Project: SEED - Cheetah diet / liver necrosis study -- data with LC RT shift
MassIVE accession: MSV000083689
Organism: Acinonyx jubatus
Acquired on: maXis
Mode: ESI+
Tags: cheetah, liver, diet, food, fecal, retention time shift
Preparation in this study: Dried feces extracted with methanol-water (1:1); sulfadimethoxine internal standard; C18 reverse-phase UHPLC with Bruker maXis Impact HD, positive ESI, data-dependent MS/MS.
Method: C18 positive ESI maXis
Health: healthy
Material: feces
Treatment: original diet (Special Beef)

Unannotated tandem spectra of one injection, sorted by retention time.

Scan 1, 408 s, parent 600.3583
mass, Int.
577.340, 100
595.356, 37
559.332, 28
578.344, 28
596.358, 13
560.338, 12
579.352, 5
597.358, 4

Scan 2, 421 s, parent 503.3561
mass, Int.
503.356, 100
501.355, 11
443.250, 3
104.108, 2

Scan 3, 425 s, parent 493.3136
mass, Int.
493.315, 100
322.162, 20

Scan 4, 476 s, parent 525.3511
mass, Int.
525.353, 100
525.787, 3

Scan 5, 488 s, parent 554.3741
mass, Int.
554.375, 100
447.285, 5

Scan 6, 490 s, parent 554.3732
mass, Int.
554.373, 100
447.293, 3
551.633, 3
389.252, 2
175.135, 2

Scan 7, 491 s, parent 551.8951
mass, Int.
115.967, 100
389.252, 95
313.202, 75
367.325, 74

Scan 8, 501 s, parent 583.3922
mass, Int.
583.392, 100
558.017, 6
389.248, 4

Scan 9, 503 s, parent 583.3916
mass, Int.
583.392, 100
389.255, 3
184.887, 3
117.090, 2
447.300, 2
175.131, 2

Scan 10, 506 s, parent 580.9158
mass, Int.
389.249, 100

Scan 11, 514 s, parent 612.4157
mass, Int.
612.414, 100

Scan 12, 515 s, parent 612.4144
mass, Int.
612.414, 100
117.096, 2

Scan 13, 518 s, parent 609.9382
mass, Int.
117.093, 100
175.134, 69
447.293, 52
331.211, 51
563.371, 36

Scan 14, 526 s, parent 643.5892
mass, Int.
641.436, 100
641.940, 61
137.008, 13
391.304, 9
171.018, 8
643.583, 7
121.014, 7
153.003, 5
641.812, 4

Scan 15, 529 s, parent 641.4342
mass, Int.
641.437, 100
391.306, 6
137.009, 5
121.013, 3
447.291, 2
505.347, 2
171.018, 2
389.252, 2

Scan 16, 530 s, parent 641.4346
mass, Int.
641.433, 100
137.009, 8
153.004, 6
121.017, 6
171.015, 5
391.309, 5
373.296, 3
155.022, 3
389.250, 2
475.187, 2
184.889, 2
447.296, 2

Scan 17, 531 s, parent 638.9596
mass, Int.
184.897, 100
391.307, 75

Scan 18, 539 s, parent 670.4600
mass, Int.
670.458, 100
171.014, 6
153.006, 4
644.597, 4
391.307, 4
162.904, 4
447.288, 4

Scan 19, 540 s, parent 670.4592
mass, Int.
670.459, 100
153.005, 4
137.007, 4
121.015, 4
391.305, 3
643.583, 3
505.342, 2
392.312, 2

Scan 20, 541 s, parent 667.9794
mass, Int.
121.014, 100
171.017, 95
137.011, 92
497.296, 63
391.305, 58
153.004, 58
370.823, 45
155.018, 35
389.252, 34

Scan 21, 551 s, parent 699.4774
mass, Int.
699.482, 100

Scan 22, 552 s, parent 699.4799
mass, Int.
699.480, 100
699.979, 92

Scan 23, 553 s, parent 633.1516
mass, Int.
633.151, 100
357.071, 14
356.073, 10
355.070, 7
299.065, 6
223.063, 5
225.046, 5
287.013, 4
301.062, 4
358.067, 3
373.100, 3
285.008, 3
281.050, 3
264.267, 2
282.051, 2
343.021, 2
224.072, 2
372.104, 2

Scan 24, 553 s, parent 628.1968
mass, Int.
355.071, 100
299.063, 46
223.064, 42
285.010, 32
356.074, 32
225.044, 28
359.029, 24
357.065, 23
281.053, 22
266.999, 17
282.052, 14
341.019, 13
149.045, 12
300.064, 12
301.061, 11
371.102, 10
429.090, 10
360.031, 7

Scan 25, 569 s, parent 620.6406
mass, Int.
540.008, 100
477.991, 33
558.019, 32
393.972, 20
455.989, 20
475.993, 16
264.269, 15
415.975, 14
413.978, 13
331.955, 11
541.010, 10
351.961, 6
457.986, 6
289.944, 5
125.992, 5
373.967, 4
291.938, 4
478.989, 4

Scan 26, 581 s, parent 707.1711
mass, Int.
707.169, 100
355.070, 8
357.069, 8
356.069, 6
223.065, 4
358.070, 4
359.026, 4
285.014, 3
373.102, 3
300.061, 3
361.029, 3
360.027, 2
299.063, 2
149.045, 2
225.040, 2
268.998, 2
224.069, 1
282.043, 1

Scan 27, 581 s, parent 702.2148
mass, Int.
355.070, 100
223.064, 39
299.064, 35
356.073, 33
359.032, 31
285.011, 23
429.087, 18
357.065, 15
371.104, 15
341.017, 15
300.067, 15
281.053, 14
267.000, 10
225.045, 10
430.090, 10
360.027, 10
207.034, 9
361.022, 8

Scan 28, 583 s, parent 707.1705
mass, Int.
707.169, 100
357.066, 8
356.072, 6
358.071, 5
355.074, 5
343.011, 4
342.020, 4
299.064, 4
149.044, 3
359.027, 3
431.089, 3
281.053, 3
300.057, 3
301.059, 3
227.038, 3
223.062, 3
283.050, 3
225.038, 2

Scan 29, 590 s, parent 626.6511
mass, Int.
623.032, 100
624.033, 72
559.020, 11
264.270, 11
541.010, 10
625.037, 10
190.902, 7
477.990, 6
265.274, 6
542.019, 6
332.956, 5
540.005, 5
622.031, 5
395.974, 4
622.956, 4

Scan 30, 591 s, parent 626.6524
mass, Int.
623.034, 100
624.035, 57
541.010, 15
264.266, 9
559.017, 8
265.275, 8
625.036, 6
622.025, 6
289.944, 5
478.990, 5
542.012, 5
540.009, 4
477.989, 4
190.897, 4

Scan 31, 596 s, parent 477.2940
mass, Int.
253.043, 100
309.105, 74
365.167, 38
310.110, 16
254.048, 14
147.118, 12
366.176, 9
177.011, 9
307.109, 9
461.260, 7
251.048, 6
271.050, 6
91.056, 6
137.009, 5
327.111, 4
363.174, 4

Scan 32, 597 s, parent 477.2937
mass, Int.
253.042, 100
309.104, 50
365.168, 26
254.046, 20
310.109, 16
271.055, 13
147.114, 13
366.170, 12
91.056, 9
251.046, 8
171.015, 8
153.004, 8
307.112, 8
461.269, 7
253.010, 6
177.011, 6
137.008, 4

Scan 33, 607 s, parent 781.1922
mass, Int.
781.190, 100
355.071, 19
356.072, 18
357.070, 14
223.063, 10
301.057, 9
361.029, 9
299.063, 9
300.063, 8
373.099, 6
297.080, 5
371.104, 5
341.012, 5
431.078, 5
285.007, 4
150.043, 4
360.036, 4
358.054, 4

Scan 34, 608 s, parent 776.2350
mass, Int.
355.071, 100
299.063, 35
223.065, 34
359.029, 31
371.102, 27
356.070, 25
429.088, 23
357.071, 20
281.051, 19
341.019, 17
285.013, 17
372.102, 14
300.063, 13
267.000, 10
360.035, 9
301.057, 9
297.082, 8
225.044, 8

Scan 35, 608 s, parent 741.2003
mass, Int.
299.062, 100
359.030, 59
281.051, 57
355.070, 40
149.046, 30
221.084, 27
415.039, 26
147.068, 23
300.065, 22
341.019, 21
167.057, 19
239.097, 19
282.052, 18
225.041, 16
429.086, 16
360.031, 15
430.087, 15
301.062, 15

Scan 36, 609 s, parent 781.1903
mass, Int.
781.189, 100
355.071, 17
357.068, 16
356.071, 16
299.065, 10
223.062, 9
300.065, 7
371.098, 6
285.012, 6
359.027, 6
358.066, 5
373.101, 5
360.030, 5
149.045, 5
301.060, 5
341.021, 5
431.090, 4
225.053, 4

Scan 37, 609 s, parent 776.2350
mass, Int.
355.071, 100
299.062, 39
371.101, 38
359.029, 36
356.071, 33
223.064, 26
285.012, 25
281.051, 24
357.068, 24
341.018, 22
429.090, 19
360.034, 15
300.063, 15
149.046, 13
430.091, 11
372.103, 10
225.046, 10
266.999, 10

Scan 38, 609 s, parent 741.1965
mass, Int.
299.063, 100
281.053, 63
149.045, 51
359.030, 47
415.039, 39
300.064, 30
167.056, 29
341.019, 27
239.093, 26
355.068, 21
221.084, 21
301.058, 20
225.041, 20
147.066, 20
360.030, 18
344.977, 16
282.051, 16
416.039, 14

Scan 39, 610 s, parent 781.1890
mass, Int.
781.189, 100
357.067, 23
355.068, 15
299.063, 14
356.076, 13
301.063, 12
73.046, 11
359.030, 10
285.016, 10
223.067, 9
286.010, 9
361.028, 8
373.096, 8
266.997, 8
360.028, 8
281.050, 8
225.043, 7
300.066, 7

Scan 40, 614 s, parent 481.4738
mass, Int.
226.216, 100
282.281, 83
198.188, 20
310.311, 19
283.282, 18
225.234, 15
243.245, 12
299.305, 11
227.225, 10
281.295, 9
254.246, 9
244.246, 6
311.315, 5

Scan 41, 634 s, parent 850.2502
mass, Int.
355.070, 100
356.071, 33
371.101, 30
429.089, 25
299.062, 23
359.030, 21
357.068, 19
223.064, 19
341.019, 14
285.010, 14
281.051, 13
372.101, 12
430.090, 12
445.118, 11
267.000, 10
360.029, 10
361.027, 7
300.062, 7

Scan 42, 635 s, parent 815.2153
mass, Int.
355.070, 100
299.061, 65
239.095, 37
356.072, 33
221.086, 28
281.052, 27
285.010, 25
359.028, 23
225.043, 18
149.045, 17
357.070, 17
167.055, 14
415.035, 13
266.996, 13
416.038, 11
429.087, 10
341.018, 10
300.065, 10

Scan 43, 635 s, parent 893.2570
mass, Int.
355.071, 100
356.072, 36
299.062, 36
371.103, 27
429.090, 25
359.030, 24
357.069, 21
239.095, 19
223.063, 19
149.044, 16
281.051, 16
341.017, 15
415.035, 14
221.083, 13
285.011, 13
430.092, 11
225.044, 11
360.028, 11

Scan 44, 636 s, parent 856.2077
mass, Int.
856.211, 100
355.071, 51
357.070, 50
356.072, 39
373.097, 23
358.073, 22
359.033, 21
299.062, 20
371.102, 18
223.065, 18
359.061, 15
430.089, 15
300.063, 15
285.011, 14
343.019, 14
283.053, 13
341.023, 13
361.031, 12

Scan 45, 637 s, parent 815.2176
mass, Int.
355.070, 100
281.049, 38
239.097, 35
299.066, 33
359.032, 28
356.072, 27
357.069, 24
341.018, 22
285.012, 21
149.046, 20
415.036, 20
167.057, 19
221.083, 16
267.001, 14
225.042, 13
300.062, 12
429.091, 12
286.012, 10

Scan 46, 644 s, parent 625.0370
mass, Int.
622.030, 100
623.033, 17
540.007, 11
477.991, 4

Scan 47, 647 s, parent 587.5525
mass, Int.
587.550, 100
558.016, 30
476.002, 7
119.955, 6
455.991, 5
310.306, 4

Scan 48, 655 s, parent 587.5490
mass, Int.
587.554, 100
558.017, 48
310.310, 16
586.043, 16
475.992, 8
455.986, 8
117.962, 6
559.017, 6
308.297, 5

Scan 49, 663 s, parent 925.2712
mass, Int.
355.071, 100
371.101, 44
356.071, 37
429.090, 36
359.029, 33
922.011, 32
299.061, 28
357.070, 19
341.018, 18
223.064, 18
281.051, 14
285.010, 13
445.120, 13
372.102, 13
430.089, 11
297.083, 10
360.028, 9
431.087, 9

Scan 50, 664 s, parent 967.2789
mass, Int.
355.069, 100
429.089, 57
359.030, 43
371.102, 42
430.089, 38
299.063, 34
356.074, 32
360.028, 22
223.063, 20
281.053, 17
357.067, 17
431.084, 16
445.124, 15
285.009, 15
239.098, 14
341.016, 14
221.085, 14
300.063, 13

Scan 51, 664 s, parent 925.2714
mass, Int.
355.070, 100
371.101, 37
922.011, 30
356.071, 29
359.029, 29
429.090, 27
299.063, 27
223.064, 21
357.069, 18
341.019, 18
372.103, 15
285.011, 13
281.051, 12
445.119, 12
430.094, 12
360.031, 11
923.018, 8
373.102, 7

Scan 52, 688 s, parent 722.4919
mass, Int.
685.438, 100
551.332, 50
495.267, 49
607.391, 44
686.440, 29
663.454, 28
552.333, 20
608.396, 20
664.457, 16
496.268, 15
439.206, 11
609.395, 5
665.463, 4

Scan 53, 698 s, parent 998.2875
mass, Int.
355.071, 100
371.100, 33
429.091, 28
356.071, 27
299.061, 21
359.028, 19
357.072, 16
341.020, 14
372.100, 13
430.092, 13
373.096, 11
445.121, 11
281.048, 11
297.083, 10
431.086, 9
223.064, 8
300.061, 8
285.010, 7

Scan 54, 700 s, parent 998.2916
mass, Int.
355.071, 100
371.101, 46
429.085, 43
359.031, 40
299.059, 33
357.072, 29
356.073, 26
445.123, 21
372.103, 18
430.089, 17
266.999, 17
341.020, 15
285.012, 13
223.065, 13
446.119, 13
281.053, 12
361.026, 11
373.100, 11

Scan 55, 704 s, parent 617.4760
mass, Int.
540.009, 100
559.517, 93
558.014, 50
477.991, 48
560.521, 44
455.991, 31
475.995, 24
393.973, 22
413.976, 20
289.943, 17
351.964, 14
615.576, 14
331.957, 14
415.975, 12
373.961, 8
457.983, 8
391.982, 7
416.954, 7
